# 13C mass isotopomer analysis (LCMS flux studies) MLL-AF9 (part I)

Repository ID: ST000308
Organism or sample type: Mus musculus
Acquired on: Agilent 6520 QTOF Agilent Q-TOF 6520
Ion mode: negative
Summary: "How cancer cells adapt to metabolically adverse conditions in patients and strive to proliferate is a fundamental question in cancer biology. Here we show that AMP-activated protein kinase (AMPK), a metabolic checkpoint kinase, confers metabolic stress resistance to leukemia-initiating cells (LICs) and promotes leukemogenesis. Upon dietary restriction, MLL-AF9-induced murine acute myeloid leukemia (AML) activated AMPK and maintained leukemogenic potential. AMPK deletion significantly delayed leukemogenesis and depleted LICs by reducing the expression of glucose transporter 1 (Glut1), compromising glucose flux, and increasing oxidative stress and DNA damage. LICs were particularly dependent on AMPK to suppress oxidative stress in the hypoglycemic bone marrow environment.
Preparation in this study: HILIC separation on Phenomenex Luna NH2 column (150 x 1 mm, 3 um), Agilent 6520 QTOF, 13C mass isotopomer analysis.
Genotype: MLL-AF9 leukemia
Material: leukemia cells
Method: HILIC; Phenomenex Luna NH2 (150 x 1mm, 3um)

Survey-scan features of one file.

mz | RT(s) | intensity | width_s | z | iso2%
848.652 | 334 | 2.8e3 | 43 | 1 | -
598.478 | 334 | 2.1e3 | 32 | - | -
866.559 | 335 | 2.1e3 | 58 | - | -
690.546 | 335 | 1.5e3 | 6 | - | -
243.177 | 336 | 1.5e3 | 31 | - | -
227.139 | 336 | 1.4e3 | 18 | - | -
701.515 | 336 | 1.2e3 | 61 | - | -
596.477 | 337 | 6.1e3 | 43 | 1 | -
546.464 | 338 | 5.5e3 | 41 | 1 | -
777.552 | 338 | 3.1e3 | 62 | - | -
689.556 | 339 | 3.0e3 | 56 | - | -
695.498 | 339 | 1.3e3 | 24 | 1 | -
119.036 | 340 | 3.5e3 | 163 | - | -
778.539 | 340 | 2.1e3 | 18 | - | -
824.568 | 340 | 2.1e3 | 42 | - | -
661.547 | 340 | 1.7e3 | 25 | - | -
827.575 | 340 | 1.3e3 | 22 | - | -
702.546 | 341 | 2.5e3 | 83 | - | -
558.469 | 341 | 2.5e3 | 10 | - | -
804.552 | 341 | 1.8e3 | 51 | - | -
326.035 | 341 | 1.3e3 | 57 | - | -
802.558 | 342 | 3.8e3 | 61 | - | -
686.476 | 342 | 2.5e3 | 81 | - | -
744.546 | 342 | 1.7e3 | 30 | - | -
345.094 | 342 | 1.5e3 | 11 | - | -
645.458 | 344 | 1.6e3 | 70 | - | -
261.057 | 344 | 1.4e3 | 44 | - | -
116.056 | 344 | 1.4e3 | 21 | - | -
579.078 | 345 | 1.7e3 | 110 | - | -
698.568 | 345 | 1.4e3 | 42 | - | -
445.127 | 346 | 2.0e3 | 9 | 1 | -
818.618 | 346 | 1.7e3 | 20 | - | -
845.563 | 347 | 3.1e3 | 103 | - | -
369.238 | 347 | 2.0e3 | 82 | - | -
712.491 | 348 | 2.9e3 | 74 | 1 | -
217.028 | 348 | 2.3e3 | 12 | - | -
660.569 | 350 | 3.3e3 | 94 | - | -
847.542 | 351 | 2.1e3 | 24 | - | -
796.535 | 351 | 1.6e3 | 30 | - | -
718.438 | 352 | 3.3e3 | 38 | - | -
661.543 | 352 | 2.5e3 | 44 | - | -
848.639 | 353 | 2.3e3 | 72 | - | -
821.534 | 353 | 2.3e3 | 31 | - | -
829.285 | 353 | 1.6e3 | 305 | - | -
703.540 | 353 | 1.4e3 | 21 | - | -
657.577 | 354 | 4.7e3 | 242 | - | -
671.614 | 354 | 1.8e3 | 141 | - | -
666.605 | 354 | 1.6e3 | 62 | - | -
517.148 | 354 | 1.4e3 | 168 | - | -
744.534 | 357 | 1.9e3 | 37 | - | -
803.562 | 357 | 1.9e3 | 65 | - | -
707.529 | 357 | 1.4e3 | 19 | - | -
643.595 | 357 | 1.2e3 | 86 | - | -
670.611 | 358 | 3.7e3 | 202 | - | -
733.547 | 358 | 1.8e3 | 55 | - | -
74.025 | 358 | 1.7e3 | 46 | - | -
778.552 | 358 | 1.5e3 | 24 | - | -
647.470 | 358 | 1.3e3 | 88 | - | -
659.557 | 359 | 5.1e3 | 59 | - | -
765.552 | 359 | 3.8e3 | 58 | - | -
687.569 | 360 | 2.8e3 | 4 | - | -
321.074 | 360 | 2.1e3 | 13 | - | -
289.059 | 361 | 1.8e3 | 7 | - | -
713.187 | 361 | 1.5e3 | 31 | - | -
227.200 | 361 | 1.4e3 | 99 | - | -
558.465 | 362 | 4.7e3 | 46 | - | -
717.521 | 362 | 3.4e3 | 48 | - | -
327.027 | 362 | 2.1e3 | 8 | - | -
515.150 | 363 | 2.5e3 | 86 | - | -
821.539 | 363 | 1.7e3 | 16 | - | -
718.527 | 365 | 1.5e3 | 32 | - | -
559.468 | 366 | 1.7e3 | 51 | - | -
227.138 | 366 | 1.4e3 | 27 | - | -
823.581 | 366 | 1.3e3 | 37 | - | -
826.478 | 367 | 2.3e3 | 16 | - | -
825.483 | 367 | 1.7e3 | 42 | - | -
289.063 | 367 | 1.4e3 | 7 | - | -
249.031 | 368 | 3.2e3 | 7 | - | -
407.161 | 368 | 1.6e3 | 26 | - | -
560.465 | 369 | 2.0e3 | 47 | 1 | -
690.520 | 369 | 1.9e3 | 20 | - | -
771.526 | 369 | 1.7e3 | 63 | - | -
826.565 | 369 | 1.6e3 | 16 | - | -
131.057 | 371 | 2.1e3 | 5 | - | -
669.611 | 375 | 3.1e3 | 194 | - | -
321.078 | 375 | 2.2e3 | 61 | - | -
770.522 | 376 | 4.8e3 | 63 | - | -
610.486 | 376 | 1.7e3 | 58 | - | -
841.575 | 377 | 3.0e3 | 51 | - | -
395.092 | 377 | 1.5e3 | 65 | 1 | -
826.510 | 378 | 1.9e3 | 7 | - | -
323.074 | 379 | 1.3e3 | 9 | - | -
820.560 | 380 | 2.3e3 | 7 | - | -
243.179 | 380 | 1.7e3 | 16 | - | -
744.544 | 380 | 1.6e3 | 17 | - | -
389.305 | 381 | 1.9e3 | 90 | - | -
321.072 | 383 | 2.0e3 | 5 | - | -
388.829 | 383 | 1.4e3 | 45 | - | -
128.034 | 384 | 2.7e3 | 53 | - | -
743.538 | 386 | 3.1e3 | 6 | - | -
